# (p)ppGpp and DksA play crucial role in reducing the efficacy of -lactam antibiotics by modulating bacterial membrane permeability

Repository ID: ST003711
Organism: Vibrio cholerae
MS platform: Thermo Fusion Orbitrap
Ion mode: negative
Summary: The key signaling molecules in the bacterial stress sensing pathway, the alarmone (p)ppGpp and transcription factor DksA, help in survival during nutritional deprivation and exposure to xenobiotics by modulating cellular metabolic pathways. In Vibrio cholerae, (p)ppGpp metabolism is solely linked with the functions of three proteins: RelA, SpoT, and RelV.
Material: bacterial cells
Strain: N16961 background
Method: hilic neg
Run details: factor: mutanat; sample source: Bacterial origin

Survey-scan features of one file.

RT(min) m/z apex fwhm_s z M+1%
4.16 478.5650 1.0e4 35 - -
4.16 302.7462 9.5e3 39 - -
4.16 417.3224 7.4e3 153 - -
4.16 343.7420 6.9e3 41 - -
4.16 180.0526 6.7e3 9 - -
4.16 301.1407 6.6e3 16 - -
4.16 280.8117 6.2e3 28 - -
4.16 992.1030 6.1e3 21 - -
4.16 224.0275 5.7e3 21 - -
4.16 649.7154 5.4e3 27 - -
4.19 288.0839 3.6e4 35 - -
4.19 110.8999 2.1e4 44 - -
4.19 392.0795 2.0e4 30 - -
4.19 464.5878 1.7e4 35 - -
4.19 540.5179 1.6e4 37 - -
4.19 306.0581 1.6e4 25 - -
4.19 244.7874 1.4e4 39 - -
4.19 258.9548 1.4e4 9 - -
4.19 417.1013 1.3e4 21 - -
4.19 222.0304 1.3e4 28 - -
4.19 616.4480 1.3e4 37 - -
4.19 630.4248 1.2e4 35 - -
4.19 187.0472 1.2e4 28 - -
4.19 96.9219 1.1e4 43 - -
4.19 990.1058 8.4e3 32 - -
4.19 509.5785 7.8e3 41 - -
4.19 526.5414 7.1e3 35 - -
4.19 448.6142 7.0e3 30 - -
4.19 766.3106 6.5e3 23 - -
4.19 173.0042 5.9e3 37 - -
4.19 198.0174 5.5e3 19 - -
4.19 521.1407 4.8e3 28 - -
4.21 238.0044 4.3e4 43 - -
4.21 248.0332 2.7e4 44 - -
4.21 240.0015 1.6e4 41 - -
4.21 404.6324 1.5e4 37 - -
4.21 464.0150 1.5e4 30 - -
4.21 692.3779 1.3e4 39 - -
4.21 708.3519 1.2e4 34 - -
4.21 986.1111 9.2e3 35 - -
